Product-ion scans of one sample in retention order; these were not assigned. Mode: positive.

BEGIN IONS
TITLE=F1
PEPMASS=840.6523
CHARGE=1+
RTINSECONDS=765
840.6530 100
205.1925 7
349.9980 6
95.0830 6
239.0108 3
405.2219 3
685.4632 3
502.3300 3
447.4366 2
113.9199 2
END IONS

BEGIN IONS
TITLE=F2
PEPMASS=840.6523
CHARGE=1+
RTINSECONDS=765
840.6517 100
502.3379 13
503.3328 12
282.2763 9
330.1974 9
171.0633 7
309.2780 6
661.5473 4
682.5818 4
450.4333 3
END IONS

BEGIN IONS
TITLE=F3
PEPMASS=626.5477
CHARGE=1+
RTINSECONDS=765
626.5479 100
375.2459 12
119.0872 12
247.1091 10
256.2112 7
82.0255 5
125.0470 5
334.2743 4
275.2119 4
241.1215 3
END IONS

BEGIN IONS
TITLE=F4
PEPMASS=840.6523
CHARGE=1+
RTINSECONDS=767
840.6532 100
412.2213 3
705.4586 2
688.4959 2
616.2927 2
304.2513 1
715.5696 1
END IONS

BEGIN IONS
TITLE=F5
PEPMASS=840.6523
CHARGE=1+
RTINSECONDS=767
840.6533 100
80.9510 16
512.3177 13
142.9371 13
502.3313 10
360.3250 10
679.6006 6
720.6019 6
661.5919 5
432.3771 4
END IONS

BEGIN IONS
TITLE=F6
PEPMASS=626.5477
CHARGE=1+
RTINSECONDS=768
626.5483 100
383.9894 2
610.5765 2
END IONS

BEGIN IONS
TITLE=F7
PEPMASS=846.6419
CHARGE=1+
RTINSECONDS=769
846.6432 100
418.3624 2
112.0134 2
113.0215 1
68.0221 1
495.3113 1
203.0483 1
780.4229 1
589.4343 1
156.0381 1
END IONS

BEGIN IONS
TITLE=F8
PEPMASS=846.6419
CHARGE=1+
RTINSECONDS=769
846.6410 100
418.3641 34
113.0192 23
494.3120 17
419.3678 16
185.0416 15
495.3081 14
96.0164 13
186.0456 11
202.0422 8
END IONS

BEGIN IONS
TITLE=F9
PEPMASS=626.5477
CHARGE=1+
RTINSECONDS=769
626.5482 100
154.1259 4
197.1306 4
587.3945 1
624.7232 1
611.5737 1
189.1656 1
END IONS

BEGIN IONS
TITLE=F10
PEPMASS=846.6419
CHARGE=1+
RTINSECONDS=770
846.6420 100
418.3610 1
185.0400 1
829.6285 1
496.3129 1
157.0448 1
361.2306 1
462.3648 1
494.3107 1
522.3118 1
END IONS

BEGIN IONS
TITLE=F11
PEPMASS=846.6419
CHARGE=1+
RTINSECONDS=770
846.6418 100
418.3653 27
185.0419 20
95.0096 15
494.3083 13
488.4047 9
112.0126 7
203.0496 6
84.0175 5
495.3138 5
END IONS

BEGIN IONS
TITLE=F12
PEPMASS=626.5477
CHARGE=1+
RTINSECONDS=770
626.5459 100
277.1936 4
609.4208 3
400.2722 2
274.2560 2
525.1625 1
END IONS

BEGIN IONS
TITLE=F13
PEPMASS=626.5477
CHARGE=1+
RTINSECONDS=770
626.5490 100
200.1481 85
138.0493 53
257.2214 50
345.3522 42
268.2638 39
318.2718 34
215.1458 30
221.1310 20
133.0996 13
END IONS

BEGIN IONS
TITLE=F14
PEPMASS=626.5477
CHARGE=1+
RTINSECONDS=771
626.5459 100
393.3645 7
547.2649 7
181.0987 7
177.1105 6
311.2384 6
336.2039 4
126.1295 3
301.2464 3
356.3448 3
END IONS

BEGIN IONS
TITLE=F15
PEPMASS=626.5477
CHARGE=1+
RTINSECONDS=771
626.5460 100
70.0660 57
362.2602 31
111.1138 27
318.2714 24
209.1294 12
226.8642 8
89.0560 7
END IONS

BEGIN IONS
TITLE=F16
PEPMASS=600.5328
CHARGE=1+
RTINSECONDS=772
600.5291 100
581.5584 13
192.0632 10
END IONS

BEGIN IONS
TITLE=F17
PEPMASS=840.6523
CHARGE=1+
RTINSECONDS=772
840.6518 100
529.4276 3
512.3168 1
543.3383 1
837.9337 1
405.3282 1
END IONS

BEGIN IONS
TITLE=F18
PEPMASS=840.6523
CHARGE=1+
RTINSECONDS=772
840.6523 100
150.0649 2
755.5870 2
530.3318 2
823.5844 1
280.2671 1
661.5831 1
267.0981 1
185.1697 1
502.3224 1
END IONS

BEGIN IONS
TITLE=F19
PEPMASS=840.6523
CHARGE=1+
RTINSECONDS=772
840.6501 100
502.3308 18
69.0692 11
660.5835 11
488.3183 5
678.5930 5
571.3563 4
680.6226 3
640.6087 3
244.0764 2
END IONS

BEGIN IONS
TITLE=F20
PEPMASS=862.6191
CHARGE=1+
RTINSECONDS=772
862.6241 100
863.0454 4
END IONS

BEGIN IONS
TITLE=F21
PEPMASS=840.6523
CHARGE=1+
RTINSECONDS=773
840.6539 100
235.0254 2
557.2202 1
END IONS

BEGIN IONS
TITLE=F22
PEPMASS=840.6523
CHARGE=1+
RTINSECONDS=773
840.6525 100
653.4675 3
272.2335 2
149.0969 2
532.3223 2
738.8599 2
452.2937 2
502.3398 1
474.3011 1
340.1989 1
END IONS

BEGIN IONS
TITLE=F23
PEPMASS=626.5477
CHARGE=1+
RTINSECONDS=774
626.5457 100
137.0954 42
343.2095 42
79.0535 41
237.1612 23
534.5933 12
END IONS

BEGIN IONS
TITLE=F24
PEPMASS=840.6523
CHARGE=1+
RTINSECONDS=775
840.6528 100
587.4031 2
425.3389 2
END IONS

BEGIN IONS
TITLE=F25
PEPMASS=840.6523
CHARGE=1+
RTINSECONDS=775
840.6533 100
502.3314 14
60.0452 9
307.2594 7
503.3279 7
504.3394 6
707.3511 5
754.5032 5
221.1338 5
249.2177 4
END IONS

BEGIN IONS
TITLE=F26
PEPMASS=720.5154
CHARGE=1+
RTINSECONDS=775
720.5126 100
666.5081 7
663.4955 7
321.2728 6
543.3718 5
635.4787 4
583.4312 3
397.2811 3
706.5109 3
505.3566 3
END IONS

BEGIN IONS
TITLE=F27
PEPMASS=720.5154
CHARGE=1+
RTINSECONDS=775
720.5173 100
676.5198 18
503.3406 16
397.2721 15
66.0066 13
680.5544 11
674.5635 10
436.2828 10
666.5194 7
403.3167 7
END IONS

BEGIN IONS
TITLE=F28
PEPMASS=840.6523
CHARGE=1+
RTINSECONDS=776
840.6523 100
822.6312 3
646.5639 2
283.0814 1
END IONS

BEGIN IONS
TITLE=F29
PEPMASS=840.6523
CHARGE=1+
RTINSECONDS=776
840.6511 100
705.5896 5
502.3316 3
537.3535 3
771.7350 2
140.1421 2
340.1341 1
687.5115 1
577.5427 1
621.4647 1
END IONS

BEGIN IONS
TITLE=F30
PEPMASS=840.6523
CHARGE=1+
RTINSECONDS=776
840.6530 100
502.3324 15
503.3385 10
307.2576 8
720.5927 6
357.2380 6
95.0837 5
282.2744 5
530.3197 4
79.0535 3
END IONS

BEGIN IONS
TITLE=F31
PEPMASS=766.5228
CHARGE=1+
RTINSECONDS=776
766.5226 100
721.5192 15
720.5175 12
588.3972 9
520.3647 7
677.5353 6
682.4543 6
460.3489 6
722.5267 6
636.4642 4
END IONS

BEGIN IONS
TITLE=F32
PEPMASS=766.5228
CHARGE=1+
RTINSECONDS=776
766.5196 100
105.0718 39
721.5164 37
67.0536 28
698.5259 23
487.3712 20
720.5261 19
677.4887 16
96.0417 15
236.2412 12
END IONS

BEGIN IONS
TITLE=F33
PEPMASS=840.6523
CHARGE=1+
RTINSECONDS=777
840.6539 100
682.6542 1
698.5255 1
END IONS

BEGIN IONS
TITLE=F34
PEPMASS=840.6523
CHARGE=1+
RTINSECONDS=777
840.6518 100
678.5845 2
512.3111 2
662.5939 1
800.5713 1
602.4719 1
822.6418 1
800.2562 1
475.2967 1
679.5982 1
END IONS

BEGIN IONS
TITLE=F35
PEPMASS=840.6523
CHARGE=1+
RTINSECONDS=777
840.6532 100
502.3329 14
503.3404 9
660.6082 3
661.5907 3
501.3260 3
174.0658 3
512.3215 2
146.1096 2
240.2342 2
END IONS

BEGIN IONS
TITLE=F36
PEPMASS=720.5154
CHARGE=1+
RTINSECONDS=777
720.5156 100
126.0287 32
147.0375 31
516.3714 23
685.4914 20
681.5021 19
513.3524 16
658.3831 14
647.5010 13
673.4913 12
END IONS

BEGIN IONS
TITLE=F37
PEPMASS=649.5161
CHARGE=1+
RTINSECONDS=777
649.5161 100
133.0591 7
410.3396 2
END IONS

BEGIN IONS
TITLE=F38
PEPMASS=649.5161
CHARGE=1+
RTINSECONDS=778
129.0665 100
649.5256 88
610.1367 7
279.2244 6
END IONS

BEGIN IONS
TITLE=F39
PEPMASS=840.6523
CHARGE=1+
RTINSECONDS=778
840.6526 100
795.5642 1
645.4416 1
END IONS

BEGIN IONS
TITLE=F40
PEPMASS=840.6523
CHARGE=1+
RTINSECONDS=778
840.6508 100
630.3558 2
660.5825 1
484.3209 1
838.8494 1
660.6181 1
678.5884 1
454.1357 1
543.5040 1
513.3167 1
END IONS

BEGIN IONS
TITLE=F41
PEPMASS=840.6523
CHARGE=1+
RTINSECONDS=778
840.6505 100
502.3493 8
307.2544 8
149.1371 7
660.5916 6
365.1563 6
174.0964 5
209.0064 4
708.3690 4
530.3177 4
END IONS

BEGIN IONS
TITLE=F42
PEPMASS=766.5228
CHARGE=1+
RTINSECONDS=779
766.5185 100
720.5198 13
740.6599 8
75.0429 7
723.4816 6
652.4528 5
487.3961 5
293.1724 5
722.5497 4
751.5137 4
END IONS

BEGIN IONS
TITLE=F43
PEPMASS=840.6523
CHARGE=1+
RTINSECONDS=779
840.6529 100
93.0691 3
502.3307 3
586.4749 2
474.2944 1
679.6036 1
603.4467 1
608.4454 1
END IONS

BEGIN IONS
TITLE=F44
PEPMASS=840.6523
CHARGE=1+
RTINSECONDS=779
840.6516 100
300.2346 9
196.1695 8
822.6447 8
502.3320 7
499.3343 7
93.0686 6
203.0517 4
661.6006 4
613.4227 4
END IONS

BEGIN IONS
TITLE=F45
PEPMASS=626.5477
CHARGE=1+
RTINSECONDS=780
626.5476 100
60.0440 40
125.0469 33
239.1778 33
283.2496 33
321.3215 15
265.2488 14
237.9052 12
257.2241 11
END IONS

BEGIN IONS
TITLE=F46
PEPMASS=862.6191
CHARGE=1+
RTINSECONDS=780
862.6221 100
84.9082 4
679.5076 2
832.0474 2
482.3177 1
END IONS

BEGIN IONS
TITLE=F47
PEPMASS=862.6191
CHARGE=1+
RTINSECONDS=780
862.6247 100
799.5580 18
821.6895 12
687.5204 10
778.6176 6
END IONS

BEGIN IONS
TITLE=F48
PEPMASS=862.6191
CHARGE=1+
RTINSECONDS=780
81.0685 100
862.6289 76
683.5645 63
512.3098 45
241.0835 44
117.0696 41
113.0945 39
756.3817 38
161.0556 32
510.3062 26
END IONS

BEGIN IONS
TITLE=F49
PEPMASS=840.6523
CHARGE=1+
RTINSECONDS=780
840.6522 100
542.1326 2
321.0930 2
773.5477 2
757.1400 1
767.6026 1
END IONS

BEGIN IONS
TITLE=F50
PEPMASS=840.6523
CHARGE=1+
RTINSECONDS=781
840.6525 100
484.3174 9
504.3410 9
340.2791 9
488.3104 7
660.6011 6
502.3333 5
150.0269 5
751.6343 4
680.5886 4
END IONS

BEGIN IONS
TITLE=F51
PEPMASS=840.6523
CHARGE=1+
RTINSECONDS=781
840.6517 100
629.4852 3
623.5005 2
474.3731 2
383.2510 1
410.3622 1
241.1508 1
739.4907 1
642.4880 1
837.8432 1
END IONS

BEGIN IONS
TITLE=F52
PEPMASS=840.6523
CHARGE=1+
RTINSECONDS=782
840.6522 100
568.5481 2
614.4835 2
150.0655 2
544.4090 2
368.1911 1
716.5402 1
529.3835 1
681.5836 1
END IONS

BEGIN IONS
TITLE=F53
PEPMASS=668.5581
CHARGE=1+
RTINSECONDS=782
668.5588 100
129.0670 22
624.5239 14
555.0650 4
545.4625 2
END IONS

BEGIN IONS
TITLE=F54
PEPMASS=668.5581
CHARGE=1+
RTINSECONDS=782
668.5543 100
109.0993 40
311.2921 26
624.5402 25
334.2209 23
256.1391 23
142.9366 18
95.0868 12
256.1005 11
654.5969 9
END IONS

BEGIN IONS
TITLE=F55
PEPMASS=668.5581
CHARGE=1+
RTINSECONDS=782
148.0746 100
227.0181 27
157.1021 21
187.0018 20
567.2726 16
END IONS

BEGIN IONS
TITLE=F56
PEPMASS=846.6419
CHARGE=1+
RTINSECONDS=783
846.6431 100
418.3638 2
843.8405 1
831.5982 1
END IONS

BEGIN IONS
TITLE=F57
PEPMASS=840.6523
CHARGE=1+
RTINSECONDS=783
840.6519 100
488.3132 2
461.3174 1
804.3957 1
762.6814 1
END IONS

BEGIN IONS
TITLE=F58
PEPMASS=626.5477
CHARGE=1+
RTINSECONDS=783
626.5450 100
254.2458 20
221.1663 15
190.1208 13
97.0637 12
57.0711 10
266.2696 8
376.3160 8
239.2524 6
314.2976 3
END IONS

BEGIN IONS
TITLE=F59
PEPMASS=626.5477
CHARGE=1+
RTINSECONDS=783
60.0415 100
143.0829 72
83.0896 62
545.5490 59
57.0318 33
178.1587 26
507.3320 22
97.1010 2
END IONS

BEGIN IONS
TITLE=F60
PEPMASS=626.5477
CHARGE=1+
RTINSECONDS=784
626.5446 100
583.3946 4
610.5764 3
151.1103 3
592.5671 2
254.2422 2
484.9209 1
312.2467 1
357.2047 1
611.5744 1
END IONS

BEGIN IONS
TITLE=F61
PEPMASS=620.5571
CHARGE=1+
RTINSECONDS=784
266.2837 100
620.5513 66
293.2956 51
580.4551 26
266.3320 3
END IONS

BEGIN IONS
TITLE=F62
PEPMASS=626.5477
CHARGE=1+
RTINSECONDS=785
626.5497 100
610.5751 3
269.2269 3
612.4601 2
316.2686 2
608.5417 1
599.5046 1
611.5824 1
END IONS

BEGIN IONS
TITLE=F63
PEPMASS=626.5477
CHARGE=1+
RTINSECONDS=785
626.5481 100
249.1539 26
177.1611 21
57.0687 20
410.2643 13
347.3177 12
623.8747 12
60.0470 11
288.1191 8
131.0859 7
END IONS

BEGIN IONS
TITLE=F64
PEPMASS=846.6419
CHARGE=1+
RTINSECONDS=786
846.6418 100
703.5425 1
676.5125 1
618.3912 1
494.3052 1
656.5071 1
646.4768 1
569.4600 1
END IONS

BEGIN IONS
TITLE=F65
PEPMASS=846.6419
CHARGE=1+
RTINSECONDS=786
846.6425 100
113.0198 3
481.2916 3
272.2350 3
202.0430 2
125.0444 2
279.1874 2
95.0447 2
544.3511 1
684.5928 1
END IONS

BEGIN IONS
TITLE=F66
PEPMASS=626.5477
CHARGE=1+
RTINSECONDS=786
626.5480 100
254.1906 2
121.1006 2
610.5743 2
611.2288 1
347.2384 1
END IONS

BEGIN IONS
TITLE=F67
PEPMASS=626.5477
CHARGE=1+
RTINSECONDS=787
626.5448 100
120.0422 24
373.3705 6
438.3320 6
140.0612 5
89.0620 5
74.0611 5
237.2384 4
360.3185 4
610.1910 3
END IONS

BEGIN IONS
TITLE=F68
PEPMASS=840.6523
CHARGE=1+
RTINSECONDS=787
840.6523 100
549.2459 7
705.5155 4
678.5929 2
515.3976 2
660.5842 2
671.5289 2
485.3028 2
666.5799 1
794.4610 1
END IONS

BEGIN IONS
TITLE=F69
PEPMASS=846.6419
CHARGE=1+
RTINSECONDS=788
846.6429 100
422.3313 2
573.4722 2
273.1624 2
673.5416 1
681.4393 1
831.5967 1
828.6251 1
800.5988 1
689.3919 1
END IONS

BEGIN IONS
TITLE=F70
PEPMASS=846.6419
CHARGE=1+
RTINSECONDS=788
846.6421 100
185.0437 5
494.3023 3
684.5944 2
418.3621 2
462.2808 2
404.3502 2
253.0614 2
817.5739 2
325.2230 2
END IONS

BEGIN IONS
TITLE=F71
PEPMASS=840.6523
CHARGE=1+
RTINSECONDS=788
840.6489 100
55.0548 7
814.3638 7
760.5320 6
484.3738 4
604.5284 3
660.5824 2
561.4199 1
END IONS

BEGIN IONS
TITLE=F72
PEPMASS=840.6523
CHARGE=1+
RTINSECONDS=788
840.6496 100
250.2617 18
441.2701 13
149.0938 11
485.3098 10
670.4896 10
502.3341 8
660.5930 7
678.5988 7
489.3249 6
END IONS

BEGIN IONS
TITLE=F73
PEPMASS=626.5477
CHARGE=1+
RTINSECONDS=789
626.5490 100
360.3252 5
359.3167 4
183.0596 4
87.0443 4
362.3329 3
236.2360 3
235.1682 3
286.1861 3
275.2193 2
END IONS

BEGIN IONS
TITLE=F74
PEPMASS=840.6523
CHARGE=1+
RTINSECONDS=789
840.6531 100
668.5024 4
264.1440 4
598.2418 2
670.2814 1
533.3566 1
615.4297 1
END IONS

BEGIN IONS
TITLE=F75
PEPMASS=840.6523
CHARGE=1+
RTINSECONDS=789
840.6530 100
512.3267 6
485.3136 4
502.3311 4
548.4548 4
679.5928 3
806.5870 2
181.1096 2
386.2693 1
583.4514 1
END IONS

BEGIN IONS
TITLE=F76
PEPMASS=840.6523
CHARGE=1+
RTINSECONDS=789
840.6537 100
502.3260 38
293.0465 19
69.0700 14
282.2779 9
822.6451 9
340.2881 9
185.0407 8
229.1392 7
131.0845 6
END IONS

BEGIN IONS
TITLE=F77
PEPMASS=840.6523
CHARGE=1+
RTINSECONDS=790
840.6499 100
367.2477 3
686.4549 2
546.2988 1
END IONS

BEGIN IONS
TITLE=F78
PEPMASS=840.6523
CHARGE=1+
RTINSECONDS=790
840.6490 100
267.1362 10
121.0994 7
136.1115 5
695.4894 4
556.3593 4
474.2993 3
816.4318 3
662.5766 3
619.4713 3
END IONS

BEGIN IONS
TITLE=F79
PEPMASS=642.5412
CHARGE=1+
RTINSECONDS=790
642.5420 100
168.1070 17
57.0709 15
627.5854 12
138.1174 6
361.2483 5
626.5833 2
END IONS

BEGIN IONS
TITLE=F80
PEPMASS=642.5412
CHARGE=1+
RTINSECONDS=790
200.1150 100
200.1396 85
119.0829 50
115.9656 18
171.1169 17
81.0713 5
END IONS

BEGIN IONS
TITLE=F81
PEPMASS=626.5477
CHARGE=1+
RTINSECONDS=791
626.5452 100
110.1012 9
609.5320 8
534.6021 5
137.0530 4
275.1602 3
190.1228 2
578.5223 2
164.0725 2
131.0867 2
END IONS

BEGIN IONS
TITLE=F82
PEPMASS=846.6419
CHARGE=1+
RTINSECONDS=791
846.6418 100
476.2827 2
830.6295 2
828.6317 1
775.5565 1
END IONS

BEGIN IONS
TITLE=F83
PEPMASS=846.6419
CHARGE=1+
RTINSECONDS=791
846.6417 100
185.0426 4
431.0796 2
418.3636 2
495.3008 2
339.2672 2
298.1018 2
69.0688 2
636.4359 1
445.2714 1
END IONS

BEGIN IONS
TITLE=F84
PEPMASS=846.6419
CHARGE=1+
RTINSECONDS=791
846.6392 100
185.0402 41
95.0100 26
419.3690 20
480.2889 15
81.0689 13
418.3616 13
95.0839 11
494.3048 10
69.0334 10
END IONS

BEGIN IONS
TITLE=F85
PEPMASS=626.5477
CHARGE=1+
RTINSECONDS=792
626.5483 100
610.5684 2
611.5793 1
241.1558 1
82.0255 1
END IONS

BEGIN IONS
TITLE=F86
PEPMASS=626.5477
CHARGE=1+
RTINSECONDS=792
626.5483 100
82.0266 25
97.0637 12
377.3252 9
361.3234 9
85.0986 8
89.0595 7
191.1400 5
133.0836 5
373.2890 5
END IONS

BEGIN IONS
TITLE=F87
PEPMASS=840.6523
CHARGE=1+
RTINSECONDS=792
840.6514 100
668.5787 3
672.5327 2
612.4974 2
END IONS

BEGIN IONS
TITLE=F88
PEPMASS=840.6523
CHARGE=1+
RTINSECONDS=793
840.6514 100
585.3421 6
223.1291 4
388.9861 3
741.4988 3
587.3692 2
549.2431 2
724.5775 2
557.3843 1
823.6443 1
END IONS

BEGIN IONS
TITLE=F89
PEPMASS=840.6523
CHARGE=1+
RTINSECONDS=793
840.6544 100
503.3315 16
660.5823 12
502.3301 8
488.3129 5
448.2307 4
376.3233 4
659.5384 3
516.3501 3
661.5920 2
END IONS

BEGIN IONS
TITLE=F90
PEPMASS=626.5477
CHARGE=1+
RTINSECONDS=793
626.5476 100
177.1086 2
286.2683 1
610.5689 1
543.2410 1
END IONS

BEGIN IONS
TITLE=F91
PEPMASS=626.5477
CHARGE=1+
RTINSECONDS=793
626.5464 100
257.1866 16
216.0957 16
316.2599 8
234.1813 6
254.2457 6
279.2044 6
473.4124 4
568.4818 3
250.9924 3
END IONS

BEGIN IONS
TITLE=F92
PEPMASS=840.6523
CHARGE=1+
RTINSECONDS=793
840.6522 100
749.5336 5
701.5266 2
825.5612 2
507.3584 2
753.8302 1
END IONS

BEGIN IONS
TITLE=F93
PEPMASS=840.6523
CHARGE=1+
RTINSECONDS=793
840.6522 100
111.0450 13
631.3774 9
561.3592 8
570.4766 6
255.2056 5
520.2447 4
247.2071 4
478.3250 3
512.3173 1
END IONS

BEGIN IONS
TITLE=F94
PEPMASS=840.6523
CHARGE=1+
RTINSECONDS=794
840.6555 100
479.2375 25
133.1001 23
660.5755 17
823.6407 11
805.6243 9
587.3659 8
433.2839 8
824.6466 7
549.2620 4
END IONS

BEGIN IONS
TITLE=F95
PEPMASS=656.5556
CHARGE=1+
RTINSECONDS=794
656.5566 100
89.0589 6
620.5969 5
624.5167 5
638.6100 4
453.3585 3
416.2796 3
221.1351 2
639.6082 1
END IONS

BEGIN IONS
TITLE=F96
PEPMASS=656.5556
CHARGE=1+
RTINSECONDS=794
624.5260 100
656.5565 63
119.0861 62
619.3516 59
89.0579 53
208.0949 51
517.3500 46
181.1225 44
389.3633 25
206.1137 25
END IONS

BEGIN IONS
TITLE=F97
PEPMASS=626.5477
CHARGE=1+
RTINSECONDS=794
626.5510 100
73.0281 46
317.2623 44
416.3457 41
94.0250 30
574.5466 23
622.5516 20
162.1255 20
334.3087 16
216.1752 13
END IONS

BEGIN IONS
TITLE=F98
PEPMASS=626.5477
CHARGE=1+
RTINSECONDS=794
111.0792 100
117.0718 80
189.1278 69
179.0833 48
69.0692 28
223.1399 14
117.0947 4
END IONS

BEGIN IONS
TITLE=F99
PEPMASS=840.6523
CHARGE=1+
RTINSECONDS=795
840.6553 100
79.0546 5
585.4507 3
511.2484 3
825.9662 1
END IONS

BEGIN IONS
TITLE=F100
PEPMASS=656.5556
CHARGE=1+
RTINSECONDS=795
656.5607 100
612.4155 8
159.1159 6
247.2389 5
638.6009 4
310.1641 3
506.3889 3
540.2969 3
361.2750 2
624.5245 2
END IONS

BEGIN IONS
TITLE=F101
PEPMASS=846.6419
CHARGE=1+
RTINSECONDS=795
846.6425 100
147.0791 5
831.5925 3
411.2679 3
452.2509 2
575.4225 1
812.2219 1
END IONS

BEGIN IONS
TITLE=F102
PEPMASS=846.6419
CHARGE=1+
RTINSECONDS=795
846.6417 100
324.1048 4
79.0532 3
496.3132 3
174.1069 2
802.5555 2
409.1913 2
650.4490 2
418.3613 2
477.2534 1
END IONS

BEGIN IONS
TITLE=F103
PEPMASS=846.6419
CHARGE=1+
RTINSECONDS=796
846.6427 100
185.0417 30
126.0262 13
186.0434 12
433.3860 11
157.0979 10
492.4513 10
203.0525 9
418.3671 9
112.0125 8
END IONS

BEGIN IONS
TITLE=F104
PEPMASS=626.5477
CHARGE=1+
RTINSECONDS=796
626.5491 100
135.0803 5
145.0761 4
239.1450 2
611.5824 2
520.3686 1
89.0583 1
END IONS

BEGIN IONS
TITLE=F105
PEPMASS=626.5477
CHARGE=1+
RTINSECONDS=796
626.5435 100
89.0609 52
60.0441 41
130.0925 40
314.2059 40
121.1000 32
144.0786 24
294.2253 12
222.0869 8
286.2505 6
END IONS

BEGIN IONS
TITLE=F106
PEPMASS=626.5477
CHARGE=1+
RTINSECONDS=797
626.5495 100
415.2528 4
133.0885 2
233.0739 1
610.5859 1
295.2987 1
610.5507 1
199.1540 1
612.4599 1
END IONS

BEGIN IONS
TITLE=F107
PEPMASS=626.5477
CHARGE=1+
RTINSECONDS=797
626.5521 100
93.0670 62
107.0327 55
201.1605 36
135.0793 22
181.0883 16
299.1445 14
535.5995 13
END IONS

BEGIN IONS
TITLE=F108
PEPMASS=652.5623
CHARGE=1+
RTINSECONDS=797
652.5646 100
138.0494 7
119.0848 6
323.2004 6
334.2403 6
596.4688 4
122.1036 4
638.5410 4
639.4828 3
384.2913 2
END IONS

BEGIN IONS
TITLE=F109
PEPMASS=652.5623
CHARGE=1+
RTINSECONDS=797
57.0689 100
250.2512 86
154.1193 70
145.0847 69
384.2954 62
74.0600 61
296.2527 49
343.1854 47
67.0523 36
652.5674 36
END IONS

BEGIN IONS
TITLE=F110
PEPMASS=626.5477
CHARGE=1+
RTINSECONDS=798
626.5463 100
300.2882 2
277.2505 1
234.1134 1
311.2371 1
612.5796 1
END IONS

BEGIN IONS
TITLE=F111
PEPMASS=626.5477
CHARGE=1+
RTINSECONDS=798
626.5495 100
71.0869 11
60.0441 10
121.0993 9
138.0280 9
460.3687 8
272.2556 7
233.0736 6
281.2453 6
304.2010 4
END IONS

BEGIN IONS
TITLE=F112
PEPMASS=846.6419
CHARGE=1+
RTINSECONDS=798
846.6412 100
409.1939 3
596.4264 2
771.4990 1
450.3523 1
419.3239 1
646.5111 1
832.6036 1
END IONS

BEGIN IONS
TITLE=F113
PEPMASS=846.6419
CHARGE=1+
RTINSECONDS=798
846.6403 100
203.0479 4
282.1383 3
418.3699 3
708.4556 3
593.3483 3
375.2656 3
217.1197 2
444.3328 2
489.4019 2
END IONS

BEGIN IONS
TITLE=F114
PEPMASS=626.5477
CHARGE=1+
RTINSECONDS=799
626.5454 100
233.0760 42
161.1308 21
153.0729 9
218.1533 8
374.3443 8
109.0990 6
133.0876 6
303.2473 6
259.2390 5
END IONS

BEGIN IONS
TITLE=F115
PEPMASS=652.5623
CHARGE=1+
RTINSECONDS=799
652.5569 100
133.0999 53
377.2475 50
138.0783 31
147.1139 18
95.0837 17
300.2838 10
END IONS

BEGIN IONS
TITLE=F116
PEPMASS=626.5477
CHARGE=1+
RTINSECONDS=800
626.5475 100
626.4354 1
END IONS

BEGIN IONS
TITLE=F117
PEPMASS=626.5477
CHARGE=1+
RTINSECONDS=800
626.5470 100
187.1476 12
124.0750 10
125.0430 8
158.9129 5
374.3380 4
122.0957 3
267.2162 2
490.3767 2
587.2194 2
END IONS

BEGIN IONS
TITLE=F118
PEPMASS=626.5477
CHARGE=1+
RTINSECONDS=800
202.1547 100
172.1191 59
107.0348 38
END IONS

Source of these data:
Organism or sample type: Tunicata
Instrument: 6545 Q-TOF LC/MS
Preparation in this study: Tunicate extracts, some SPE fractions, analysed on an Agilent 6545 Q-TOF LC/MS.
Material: tunicate
Method: Agilent 6545 Q-TOF LC/MS
Study: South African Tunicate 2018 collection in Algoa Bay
